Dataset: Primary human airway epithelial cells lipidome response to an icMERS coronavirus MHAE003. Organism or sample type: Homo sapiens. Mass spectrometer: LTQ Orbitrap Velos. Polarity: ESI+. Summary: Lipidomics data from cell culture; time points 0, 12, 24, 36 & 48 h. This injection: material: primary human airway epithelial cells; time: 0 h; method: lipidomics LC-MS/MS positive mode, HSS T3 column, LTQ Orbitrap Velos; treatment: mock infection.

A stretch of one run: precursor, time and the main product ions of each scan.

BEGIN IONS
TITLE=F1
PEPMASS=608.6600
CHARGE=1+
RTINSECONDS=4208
589.845 100
590.835 27
END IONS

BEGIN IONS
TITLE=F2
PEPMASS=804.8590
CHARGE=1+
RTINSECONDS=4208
786.946 100
548.584 23
787.921 17
550.587 17
576.592 12
634.870 12
549.544 9
534.665 8
522.634 7
547.637 7
746.868 6
768.997 6
744.889 5
748.834 5
578.682 5
769.942 5
575.615 5
267.240 4
END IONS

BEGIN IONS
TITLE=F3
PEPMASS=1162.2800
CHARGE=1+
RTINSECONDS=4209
581.642 100
582.645 49
580.639 48
563.633 1
325.363 1
564.630 1
296.331 1
268.300 1
END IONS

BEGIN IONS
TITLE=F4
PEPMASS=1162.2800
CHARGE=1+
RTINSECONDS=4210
581.724 100
580.739 52
582.707 50
583.424 2
563.764 1
END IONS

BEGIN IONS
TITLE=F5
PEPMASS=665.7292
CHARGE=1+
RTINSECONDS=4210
665.737 100
356.388 14
357.392 11
171.117 5
300.326 5
352.395 3
227.180 2
301.330 2
353.396 2
647.730 2
338.379 1
328.359 1
646.713 1
282.317 1
619.665 1
339.380 1
496.267 1
497.273 1
END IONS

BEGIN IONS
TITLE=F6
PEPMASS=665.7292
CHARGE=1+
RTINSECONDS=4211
647.833 100
357.443 71
609.554 63
646.956 47
648.776 39
619.881 18
630.747 17
171.143 15
227.270 14
245.310 14
608.376 12
END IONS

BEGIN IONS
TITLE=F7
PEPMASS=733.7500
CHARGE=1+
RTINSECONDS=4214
715.861 100
677.718 60
714.865 48
716.861 36
697.936 16
184.065 14
156.085 13
578.814 12
620.831 11
696.898 10
686.917 9
675.940 6
619.841 6
425.502 6
676.867 5
674.991 4
705.958 3
229.173 3
END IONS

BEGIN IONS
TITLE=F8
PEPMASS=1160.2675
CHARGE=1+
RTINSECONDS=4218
580.639 100
608.670 18
552.607 17
562.624 1
296.331 1
END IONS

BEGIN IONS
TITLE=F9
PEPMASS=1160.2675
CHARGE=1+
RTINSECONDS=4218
580.744 100
608.788 22
552.720 18
581.710 3
END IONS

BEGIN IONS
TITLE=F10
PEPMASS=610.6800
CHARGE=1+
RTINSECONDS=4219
591.991 100
353.696 16
352.681 12
592.858 6
357.682 1
356.657 1
END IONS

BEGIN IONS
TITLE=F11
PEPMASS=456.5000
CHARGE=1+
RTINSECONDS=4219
301.329 100
302.332 87
300.326 29
456.499 4
340.384 4
339.381 3
312.354 2
179.824 2
END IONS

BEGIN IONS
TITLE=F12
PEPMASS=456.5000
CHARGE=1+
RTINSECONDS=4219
303.179 100
438.466 40
400.453 24
420.449 17
396.300 12
303.972 11
409.672 10
397.485 9
310.386 8
125.155 6
414.271 5
255.323 5
355.279 4
295.225 4
372.179 4
439.286 3
373.286 3
241.268 2
END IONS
